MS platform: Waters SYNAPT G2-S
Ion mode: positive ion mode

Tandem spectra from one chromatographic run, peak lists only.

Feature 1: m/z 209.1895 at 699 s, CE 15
x: [107.0857, 121.0765, 136.0534, 153.0890, 169.0750, 195.0925]
h: [100, 31, 65, 37, 45, 29]

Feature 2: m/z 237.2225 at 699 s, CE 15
x: [110.9742, 184.1010]
h: [100, 80]

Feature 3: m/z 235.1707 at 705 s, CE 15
x: [145.0761, 156.0779, 179.1065, 194.0236, 223.2017]
h: [56, 43, 51, 100, 63]

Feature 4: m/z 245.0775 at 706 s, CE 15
x: [118.0517, 119.0170, 124.0859, 135.1013, 148.0740, 166.0560, 177.0620]
h: [81, 56, 81, 56, 73, 100, 67]

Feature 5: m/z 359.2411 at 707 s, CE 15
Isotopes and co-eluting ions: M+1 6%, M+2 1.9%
x: [128.0406, 167.1285, 233.1363, 246.1173, 251.1252, 266.0118, 268.2994, 271.1215, 278.8481, 279.1474, 304.3062, 316.2009, 327.0147, 343.3809, 349.7033, 349.8688, 359.2454]
h: [50, 60, 73, 73, 90, 93, 97, 80, 63, 53, 50, 50, 60, 100, 67, 90, 63]

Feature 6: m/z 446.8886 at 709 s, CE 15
x: [106.9530, 275.7945, 283.1620, 304.1281, 312.1313, 329.1781, 349.0227, 355.1352, 361.6864, 373.3916, 391.1427]
h: [82, 53, 41, 50, 62, 53, 91, 65, 100, 47, 47]

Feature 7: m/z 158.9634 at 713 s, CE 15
x: [105.5454, 114.4474]
h: [100, 78]

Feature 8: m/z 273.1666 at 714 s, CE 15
x: [106.9726, 133.0504, 196.1090, 235.1463, 239.0841, 273.1643]
h: [100, 60, 53, 79, 45, 56]

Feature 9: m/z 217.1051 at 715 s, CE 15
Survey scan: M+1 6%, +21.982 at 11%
x: [115.0551, 125.0981, 150.0995, 172.9517, 175.1087, 177.0907, 178.1338, 197.9597]
h: [78, 100, 100, 65, 70, 83, 100, 96]

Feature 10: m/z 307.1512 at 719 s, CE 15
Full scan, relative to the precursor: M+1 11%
x: [101.0338, 108.0427, 108.0460, 111.0221, 124.0504, 125.0567, 141.0530, 155.0720, 156.0133, 156.0773, 181.0527, 218.0191, 229.1446, 230.0764, 245.1019, 246.9107, 265.2552, 295.8170]
h: [4, 11, 24, 4, 17, 6, 11, 8, 8, 100, 14, 8, 6, 9, 15, 5, 5, 6]

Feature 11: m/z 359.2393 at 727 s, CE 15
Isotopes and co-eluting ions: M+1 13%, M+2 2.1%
x: [166.0824, 186.9212, 186.9406, 225.9774, 239.1321, 359.2346]
h: [12, 12, 15, 11, 12, 100]

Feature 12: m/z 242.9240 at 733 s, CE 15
x: [134.0481, 150.0618, 159.0561, 160.9936, 173.0600, 175.0736, 194.0228, 208.9766, 224.1004, 225.0627]
h: [57, 43, 51, 84, 31, 49, 100, 63, 31, 37]

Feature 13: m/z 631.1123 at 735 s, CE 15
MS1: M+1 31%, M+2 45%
x: [118.0924, 210.1286, 294.9500, 295.0555, 295.9171, 297.2849, 303.1431, 335.3809, 355.6605, 363.2402, 366.1153, 384.9837, 397.3239, 460.2411, 477.4522, 511.5201, 596.6208, 631.1137]
h: [54, 47, 51, 54, 44, 53, 42, 44, 45, 69, 50, 72, 44, 62, 47, 44, 74, 100]

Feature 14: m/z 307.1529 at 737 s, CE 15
x: [103.1146, 108.0401, 108.0451, 110.0360, 136.1439, 154.0571, 156.0136, 156.0764, 173.0578, 207.0359, 218.0200, 245.0514, 245.1008, 250.9659, 252.2869, 267.0023, 293.0648, 295.9035]
h: [12, 9, 33, 8, 9, 18, 27, 100, 15, 7, 21, 9, 21, 11, 10, 8, 13, 7]

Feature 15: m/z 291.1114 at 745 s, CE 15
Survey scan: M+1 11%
x: [101.1234, 118.0643, 139.0391, 170.9932, 176.0543, 179.7865, 187.0640, 211.0280, 247.0963, 261.1503]
h: [43, 52, 39, 39, 36, 89, 30, 100, 35, 43]

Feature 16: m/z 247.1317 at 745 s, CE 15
x: [104.1903, 155.9360, 186.9350]
h: [71, 60, 100]

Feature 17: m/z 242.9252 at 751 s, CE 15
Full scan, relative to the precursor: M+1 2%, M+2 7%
x: [103.0558, 124.8399, 126.1284, 145.1040, 153.0294, 155.0502, 161.0933, 175.0728, 201.1164, 229.8122]
h: [68, 71, 50, 64, 64, 64, 100, 96, 71, 82]

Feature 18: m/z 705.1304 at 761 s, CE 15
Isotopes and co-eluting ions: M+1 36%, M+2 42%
x: [183.0629, 192.9978, 195.0137, 377.1312, 387.0233, 420.9086, 487.0313, 489.7263, 491.3696, 510.6798, 549.9297, 558.8798, 645.3426, 656.6500, 658.7529, 659.1055, 682.8128, 705.1295]
h: [23, 21, 12, 12, 27, 16, 21, 16, 16, 13, 23, 35, 12, 14, 15, 29, 18, 100]

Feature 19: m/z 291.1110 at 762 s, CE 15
x: [123.0138, 131.0840, 137.0840, 148.1740, 152.0576, 165.1144, 178.9661, 195.0337, 211.0298, 213.9241, 217.0166]
h: [100, 62, 85, 58, 92, 88, 73, 73, 69, 54, 85]

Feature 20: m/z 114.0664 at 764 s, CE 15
x: [110.7823]
h: [100]

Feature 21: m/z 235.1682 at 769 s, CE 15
x: [112.9653, 119.0844, 122.8953, 132.1168, 161.0502, 174.0787, 179.1122, 180.1104]
h: [27, 23, 26, 37, 31, 24, 31, 100]

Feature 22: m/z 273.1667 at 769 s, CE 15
x: [133.9124, 146.0883, 147.9976, 160.0813, 173.0818, 189.0882, 273.1655]
h: [41, 62, 100, 53, 62, 73, 43]

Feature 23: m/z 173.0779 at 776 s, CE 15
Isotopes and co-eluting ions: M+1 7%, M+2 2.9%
x: [103.0536, 128.8792, 130.0669, 144.0801, 146.0687, 149.0232]
h: [100, 59, 91, 49, 75, 84]

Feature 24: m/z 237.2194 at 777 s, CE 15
x: [112.0127, 139.1153, 161.0529, 179.1043, 182.0798, 192.0740, 215.1422, 237.2202]
h: [80, 54, 46, 63, 49, 100, 94, 43]

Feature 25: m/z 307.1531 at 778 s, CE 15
x: [108.0432, 108.9972, 140.0476, 141.0504, 142.0592, 145.0641, 154.0620, 154.0659, 156.0766, 173.0576, 177.0212, 182.0537, 186.0624, 200.9510, 218.0240, 230.0813, 245.1031, 307.1569]
h: [33, 8, 8, 6, 5, 16, 16, 9, 100, 9, 12, 6, 5, 11, 10, 5, 34, 14]

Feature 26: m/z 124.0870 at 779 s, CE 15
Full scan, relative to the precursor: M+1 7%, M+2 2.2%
x: [108.1959, 124.0883]
h: [58, 100]

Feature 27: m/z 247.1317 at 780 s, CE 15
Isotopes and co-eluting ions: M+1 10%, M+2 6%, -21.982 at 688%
x: [108.9725, 147.0125, 147.1154, 177.0970, 205.0154, 231.0618, 231.1002, 232.0979]
h: [32, 57, 60, 47, 100, 62, 49, 87]

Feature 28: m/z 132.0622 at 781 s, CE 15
x: [117.0433]
h: [100]

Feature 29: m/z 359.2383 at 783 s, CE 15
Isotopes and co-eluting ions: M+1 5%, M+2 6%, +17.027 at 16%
x: [132.0650, 148.8196, 225.8098, 229.0225, 237.7282, 288.8271, 290.9152, 298.0739, 299.8705, 303.3166, 311.3196, 320.2502, 328.9485, 328.9989, 331.3325, 349.9013, 351.0949, 359.2385]
h: [25, 18, 13, 18, 17, 24, 45, 49, 19, 14, 13, 20, 17, 14, 40, 13, 15, 100]

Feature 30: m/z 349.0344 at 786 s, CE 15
x: [145.0365, 212.9360, 225.0450, 226.0549, 230.1344, 263.0949, 279.0852]
h: [100, 73, 57, 77, 47, 50, 57]

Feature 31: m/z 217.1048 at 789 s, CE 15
x: [123.0140, 136.0211, 148.1142, 153.1189, 157.0908, 175.9905, 176.1442, 212.9137]
h: [57, 25, 25, 31, 28, 100, 49, 23]

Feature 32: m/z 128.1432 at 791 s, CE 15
x: [103.5733, 111.9960, 112.5471, 119.6240, 128.1454]
h: [70, 100, 100, 80, 89]

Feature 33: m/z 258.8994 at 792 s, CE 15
x: [135.0845, 175.0843, 188.1297, 218.1520]
h: [100, 59, 69, 51]

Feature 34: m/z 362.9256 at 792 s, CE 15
x: [122.1196, 138.9793, 241.2326, 279.1655, 289.1529, 311.0786, 333.1353]
h: [34, 40, 30, 100, 25, 45, 36]

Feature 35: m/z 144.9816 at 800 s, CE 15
x: [100.1106, 103.9541, 103.9582, 105.0711, 120.0795]
h: [74, 100, 90, 84, 82]

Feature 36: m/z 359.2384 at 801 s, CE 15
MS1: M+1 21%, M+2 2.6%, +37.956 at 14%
x: [140.9167, 149.0242, 211.9256, 212.1060, 220.0847, 223.0947, 257.8891, 274.9204, 275.1454, 282.0775, 308.0027, 336.0063, 359.2332]
h: [100, 74, 44, 77, 38, 41, 46, 59, 49, 38, 59, 49, 43]

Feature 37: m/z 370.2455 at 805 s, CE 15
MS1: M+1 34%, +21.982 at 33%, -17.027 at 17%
x: [114.8993, 118.9188, 144.0826, 166.8705, 189.1140, 193.0894, 193.8896, 202.8890, 243.9423, 248.9032, 257.3156, 269.2676, 271.1862, 272.8553, 302.8499, 311.0806, 312.1427, 319.7297]
h: [52, 100, 76, 48, 48, 57, 67, 50, 48, 48, 67, 69, 83, 48, 52, 52, 74, 55]

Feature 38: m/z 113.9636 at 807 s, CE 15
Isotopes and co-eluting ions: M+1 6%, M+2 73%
x: [107.0016]
h: [100]

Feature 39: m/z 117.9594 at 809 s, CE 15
x: [118.0860, 118.2904]
h: [100, 96]

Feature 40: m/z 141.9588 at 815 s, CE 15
x: [100.9560, 106.3801]
h: [82, 100]

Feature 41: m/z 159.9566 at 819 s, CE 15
x: [105.0351, 117.0578, 128.8314, 140.8381, 156.0424]
h: [33, 36, 36, 100, 33]

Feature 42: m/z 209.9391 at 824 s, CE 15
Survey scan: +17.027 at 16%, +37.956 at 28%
x: [100.9717, 101.9412, 113.9508, 114.9586, 126.9604, 126.9682, 127.0109, 129.9627, 130.9675, 132.9033, 149.9059, 150.9079, 150.9147, 166.9306, 169.9315, 178.9122, 179.1121]
h: [26, 23, 28, 36, 43, 20, 19, 26, 19, 27, 100, 65, 20, 45, 40, 20, 23]

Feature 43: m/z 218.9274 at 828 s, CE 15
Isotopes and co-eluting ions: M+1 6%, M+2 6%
x: [105.0701, 116.9478, 121.0657, 121.9512, 130.9064, 132.9063, 136.9269, 137.9885, 138.9628, 146.8913, 151.9228, 164.9333, 177.0956, 202.0775, 206.9914, 208.1862]
h: [37, 20, 20, 22, 49, 30, 28, 24, 100, 47, 37, 71, 29, 29, 38, 30]

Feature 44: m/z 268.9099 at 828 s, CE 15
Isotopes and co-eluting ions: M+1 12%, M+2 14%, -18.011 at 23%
x: [128.1260, 132.9052, 133.9013, 148.9238, 149.9070, 150.9153, 154.9086, 166.9337, 167.9184, 172.8595, 184.9433, 187.0667, 192.9117, 193.9137, 194.9530, 208.9010, 215.1430, 225.0348]
h: [16, 100, 20, 56, 32, 38, 21, 58, 27, 20, 65, 21, 95, 18, 23, 16, 34, 21]

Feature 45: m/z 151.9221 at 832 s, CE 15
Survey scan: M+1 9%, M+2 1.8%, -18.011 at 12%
x: [113.9634, 127.0886, 138.1311]
h: [100, 12, 17]

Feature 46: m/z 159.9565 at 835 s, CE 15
x: [104.0122, 118.9783, 133.0757, 147.1163, 147.1632]
h: [61, 43, 78, 37, 100]

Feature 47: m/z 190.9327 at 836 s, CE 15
x: [101.9378, 132.9051, 133.9034, 135.0439, 138.0648, 140.0501, 173.0426, 174.0357]
h: [38, 90, 41, 62, 100, 46, 46, 67]

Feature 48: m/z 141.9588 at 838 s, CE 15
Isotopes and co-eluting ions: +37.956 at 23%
x: [120.0008, 132.0771]
h: [100, 83]

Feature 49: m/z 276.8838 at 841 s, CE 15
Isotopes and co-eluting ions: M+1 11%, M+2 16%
x: [103.0534, 119.9656, 128.8734, 130.9087, 132.9039, 133.9118, 147.9133, 149.9055, 149.9129, 167.8752, 168.9288, 172.8643, 175.9064, 195.9041, 195.9143, 201.0407, 202.0474, 213.9209]
h: [23, 34, 47, 22, 82, 50, 23, 67, 24, 29, 37, 46, 25, 47, 100, 44, 25, 36]

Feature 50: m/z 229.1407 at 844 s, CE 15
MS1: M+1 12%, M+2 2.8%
x: [116.0802, 120.9283, 121.9696, 129.0179, 132.9002, 132.9046, 143.8591, 144.0959, 149.0704, 150.9057, 150.9171, 160.9232, 173.9268, 191.9405, 191.9459, 216.7897, 219.8403, 220.8276]
h: [11, 20, 14, 13, 54, 100, 15, 20, 15, 32, 12, 24, 17, 11, 13, 11, 14, 11]

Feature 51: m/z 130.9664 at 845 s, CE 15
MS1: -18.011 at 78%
x: [124.9614, 126.9579]
h: [96, 100]

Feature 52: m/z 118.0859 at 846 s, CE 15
x: [104.7196]
h: [100]

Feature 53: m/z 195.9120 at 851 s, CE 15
x: [116.9260, 118.9196, 120.9653, 122.9500, 135.9011, 136.9617, 182.8020, 190.1554]
h: [55, 48, 61, 97, 94, 71, 100, 45]

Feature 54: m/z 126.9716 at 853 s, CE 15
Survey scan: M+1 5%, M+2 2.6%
x: [112.9561]
h: [100]

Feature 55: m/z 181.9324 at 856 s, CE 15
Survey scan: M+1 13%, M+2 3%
x: [112.9532, 122.0550, 122.0788, 124.0495, 135.0665, 135.9816, 139.9839]
h: [47, 44, 88, 76, 100, 82, 44]

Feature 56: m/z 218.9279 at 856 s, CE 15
x: [114.9285, 114.9597, 116.9497, 117.0575, 118.9194, 119.9696, 120.9532, 129.0624, 133.1029, 133.9090, 138.9644, 142.9274, 144.9641, 148.1457, 149.9236, 163.9612, 191.0008]
h: [19, 100, 21, 31, 74, 29, 24, 36, 47, 25, 23, 22, 19, 31, 29, 55, 26]

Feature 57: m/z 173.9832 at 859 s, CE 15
x: [101.9295, 131.9874, 158.0951]
h: [39, 100, 30]

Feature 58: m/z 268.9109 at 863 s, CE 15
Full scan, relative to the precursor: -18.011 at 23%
x: [123.0851, 130.9083, 132.9033, 148.9187, 148.9228, 149.9068, 149.9115, 150.9158, 159.1153, 166.9346, 167.9150, 169.1297, 169.9232, 181.1589, 192.8720, 205.8897, 209.9393, 210.8835]
h: [35, 33, 100, 31, 51, 73, 37, 83, 40, 45, 31, 60, 32, 26, 33, 44, 66, 28]

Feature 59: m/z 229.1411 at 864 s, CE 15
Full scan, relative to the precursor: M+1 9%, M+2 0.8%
x: [115.0561, 115.9691, 116.9526, 124.8773, 130.8989, 132.9025, 132.9064, 133.9141, 134.8947, 148.9075, 148.9225, 150.9145, 167.9178, 168.9276, 172.8607, 189.8670, 212.9585, 227.1503]
h: [42, 71, 63, 43, 33, 100, 54, 56, 43, 27, 42, 35, 30, 33, 43, 49, 36, 60]

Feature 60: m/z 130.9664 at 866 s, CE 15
x: [109.1317]
h: [100]

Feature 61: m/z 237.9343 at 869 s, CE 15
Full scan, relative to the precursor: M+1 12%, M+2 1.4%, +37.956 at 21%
x: [111.8919, 130.9777, 132.8999, 132.9038, 133.9040, 133.9121, 133.9162, 134.9131, 149.9050, 149.9081, 149.9147, 150.9063, 150.9149, 151.9229, 156.8916, 167.9154, 168.9282, 169.9061]
h: [20, 20, 19, 40, 24, 31, 22, 17, 100, 53, 21, 16, 17, 44, 15, 16, 15, 17]

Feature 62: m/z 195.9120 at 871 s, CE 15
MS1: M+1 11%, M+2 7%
x: [115.9683, 120.9533, 120.9606, 124.0836, 125.0593, 140.0478, 153.0457, 159.9544]
h: [66, 55, 62, 66, 55, 47, 51, 100]

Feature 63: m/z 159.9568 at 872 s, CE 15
x: [108.8734]
h: [100]

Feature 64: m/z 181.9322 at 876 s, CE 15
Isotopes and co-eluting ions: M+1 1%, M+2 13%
x: [108.0540, 133.9497, 133.9646, 138.0677]
h: [86, 100, 86, 100]

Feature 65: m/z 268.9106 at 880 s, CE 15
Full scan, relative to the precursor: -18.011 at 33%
x: [128.8736, 132.9039, 148.9408, 149.9045, 149.9097, 166.9348, 173.0874, 190.9701, 194.8771, 194.8985, 205.8646, 210.8810, 223.0688, 228.8980, 233.1684, 242.0688, 243.1207, 248.8277]
h: [31, 84, 55, 35, 29, 100, 36, 30, 32, 52, 29, 30, 45, 40, 41, 25, 73, 27]

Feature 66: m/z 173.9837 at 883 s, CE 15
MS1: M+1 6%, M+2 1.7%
x: [100.9324, 144.0789, 154.1547, 164.3374]
h: [42, 33, 40, 100]

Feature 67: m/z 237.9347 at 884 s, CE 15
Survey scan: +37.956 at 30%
x: [112.1489, 129.0660, 130.9790, 132.9068, 133.9113, 134.8940, 134.9103, 147.9115, 149.9069, 150.9066, 151.9071, 151.9220, 153.9312, 156.8914, 167.9167, 169.8750, 169.9179, 207.0811]
h: [24, 37, 29, 56, 100, 25, 23, 30, 69, 35, 40, 29, 26, 31, 40, 26, 24, 34]

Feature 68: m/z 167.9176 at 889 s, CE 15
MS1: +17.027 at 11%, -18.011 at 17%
x: [139.4575]
h: [100]

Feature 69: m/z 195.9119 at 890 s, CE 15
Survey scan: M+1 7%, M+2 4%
x: [111.0468, 113.9651, 116.8733, 117.9342, 118.0710, 131.9596, 150.0350, 152.9944, 167.8339, 168.9148, 173.1678, 176.9631]
h: [50, 96, 79, 71, 61, 54, 93, 70, 100, 86, 50, 57]

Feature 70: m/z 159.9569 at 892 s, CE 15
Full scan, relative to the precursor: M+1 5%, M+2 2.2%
x: [118.0414, 133.7785, 145.2630]
h: [100, 44, 82]

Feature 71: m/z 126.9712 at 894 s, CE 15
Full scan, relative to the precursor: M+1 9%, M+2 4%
x: [113.7317]
h: [100]

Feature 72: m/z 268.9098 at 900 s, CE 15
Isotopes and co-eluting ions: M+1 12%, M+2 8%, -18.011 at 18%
x: [132.9068, 132.9699, 136.0273, 143.1058, 149.9065, 150.9157, 166.0735, 166.9326, 180.8598, 186.0020, 192.8698, 194.9014, 205.8866, 208.8223, 223.0742, 234.8030, 246.9037, 265.7361]
h: [22, 13, 22, 18, 100, 39, 17, 31, 44, 14, 34, 40, 21, 17, 22, 15, 16, 34]

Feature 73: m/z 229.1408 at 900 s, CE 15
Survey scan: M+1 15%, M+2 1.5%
x: [101.9405, 102.9285, 106.0365, 127.9254, 128.8714, 128.9636, 132.9047, 133.9116, 136.9330, 150.9133, 151.9063, 168.9128, 170.9158, 173.9076, 176.9892, 191.9393, 202.1251, 229.1442]
h: [24, 22, 21, 32, 29, 50, 88, 26, 22, 100, 47, 28, 28, 32, 38, 24, 34, 37]
